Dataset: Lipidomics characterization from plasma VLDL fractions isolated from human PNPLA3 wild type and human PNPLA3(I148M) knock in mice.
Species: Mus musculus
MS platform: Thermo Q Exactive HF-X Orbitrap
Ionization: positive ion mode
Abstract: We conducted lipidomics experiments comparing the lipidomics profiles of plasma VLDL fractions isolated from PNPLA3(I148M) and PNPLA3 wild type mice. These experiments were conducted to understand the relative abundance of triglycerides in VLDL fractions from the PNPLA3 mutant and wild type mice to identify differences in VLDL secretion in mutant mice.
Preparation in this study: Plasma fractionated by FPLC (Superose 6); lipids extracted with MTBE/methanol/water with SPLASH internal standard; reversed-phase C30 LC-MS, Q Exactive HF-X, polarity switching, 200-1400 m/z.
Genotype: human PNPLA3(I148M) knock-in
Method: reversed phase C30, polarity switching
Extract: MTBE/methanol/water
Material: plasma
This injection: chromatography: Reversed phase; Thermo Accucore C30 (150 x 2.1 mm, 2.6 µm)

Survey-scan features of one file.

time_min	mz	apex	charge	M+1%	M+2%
22.70	510.405	3.5e5	-	-	-
22.70	920.865	2.3e5	-	-	-
22.71	665.599	2.9e5	-	-	-
22.71	283.187	2.0e5	-	-	-
22.72	338.217	3.8e5	-	-	-
22.72	364.342	3.7e5	-	-	-
22.72	421.352	2.5e5	-	-	-
22.72	222.171	2.5e5	-	-	-
22.72	453.326	2.3e5	-	-	-
22.72	432.281	2.3e5	-	-	-
22.72	279.158	2.2e5	-	-	-
22.72	212.140	2.2e5	-	-	-
22.72	591.566	2.1e5	-	-	-
22.72	549.482	2.1e5	-	-	-
22.72	215.139	1.6e5	-	-	-
22.72	269.211	1.5e5	-	-	-
22.74	224.176	4.0e5	-	-	-
22.74	227.212	4.0e5	-	-	-
22.74	723.513	3.8e5	1	47	-
22.74	713.656	3.5e5	-	-	-
22.74	658.652	3.5e5	-	-	-
22.74	371.315	3.4e5	-	-	-
22.74	209.154	3.3e5	-	-	-
22.74	319.284	3.1e5	-	-	-
22.74	288.253	3.0e5	-	-	-
22.74	509.475	3.0e5	-	-	-
22.74	420.332	3.0e5	-	-	-
22.74	294.155	2.9e5	-	-	-
22.74	964.911	2.8e5	-	-	-
22.74	384.347	2.8e5	-	-	-
22.74	248.187	2.7e5	-	-	-
22.74	563.534	2.3e5	-	-	-
22.74	813.854	2.3e5	-	-	-
22.74	565.537	2.2e5	-	-	-
22.74	364.305	2.2e5	-	-	-
22.74	313.996	2.1e5	-	-	-
22.74	327.008	2.0e5	-	-	-
22.74	309.154	1.9e5	-	-	-
22.74	481.444	1.9e5	-	-	-
22.74	267.157	1.9e5	-	-	-
22.74	450.337	1.8e5	-	-	-
22.74	313.198	1.8e5	-	-	-
22.74	645.665	1.8e5	-	-	-
22.74	271.177	1.7e5	-	-	-
22.74	318.300	1.5e5	-	-	-
22.74	267.207	1.5e5	-	-	-
22.74	258.156	1.5e5	-	-	-
22.75	205.195	3.8e5	-	-	-
22.75	1127.124	3.7e5	-	-	-
22.75	363.311	3.5e5	-	-	-
22.75	637.625	3.5e5	-	-	-
22.75	537.506	3.2e5	-	-	-
22.75	1025.989	3.1e5	-	-	-
22.75	717.724	2.9e5	-	-	-
22.75	577.513	2.8e5	-	-	-
22.75	202.138	2.8e5	-	-	-
22.75	245.226	2.7e5	-	-	-
22.75	686.656	2.6e5	-	-	-
22.75	272.970	2.5e5	-	-	-
22.75	214.180	2.5e5	-	-	-
22.75	262.050	2.4e5	-	-	-
22.75	207.149	2.3e5	-	-	-
22.75	408.332	2.2e5	-	-	-
22.75	477.479	2.1e5	-	-	-
22.75	208.170	2.1e5	-	-	-
22.75	453.398	2.1e5	-	-	-
22.75	361.033	2.1e5	-	-	-
22.75	360.181	2.1e5	-	-	-
22.75	283.070	2.0e5	-	-	-
22.75	212.159	2.0e5	-	-	-
22.75	388.342	1.9e5	-	-	-
22.75	212.195	1.9e5	-	-	-
22.75	302.233	1.8e5	-	-	-
22.75	265.004	1.8e5	-	-	-
22.75	466.406	1.8e5	-	-	-
22.75	1014.999	1.7e5	-	-	-
22.75	593.569	1.7e5	-	-	-
22.75	253.191	1.7e5	-	-	-
22.75	440.385	1.7e5	-	-	-
22.75	700.637	1.7e5	-	-	-
22.75	211.097	1.6e5	-	-	-
22.77	231.094	4.2e5	-	-	-
22.77	419.315	3.8e5	-	-	-
22.77	261.258	3.1e5	-	-	-
22.77	968.885	3.0e5	-	-	-
22.77	307.249	2.7e5	-	-	-
22.77	309.131	2.7e5	-	-	-
22.77	329.245	2.6e5	-	-	-
22.77	549.538	2.5e5	-	-	-
22.77	425.366	2.4e5	-	-	-
22.77	701.729	2.2e5	-	-	-
22.77	522.509	2.1e5	-	-	-
22.77	310.311	2.0e5	-	-	-
22.77	201.076	1.9e5	-	-	-
22.77	327.302	1.7e5	-	-	-
22.77	702.689	1.7e5	-	-	-
22.77	386.327	1.7e5	-	-	-
22.77	328.285	1.6e5	-	-	-
22.78	224.941	3.4e5	-	-	-
22.78	290.234	3.3e5	-	-	-
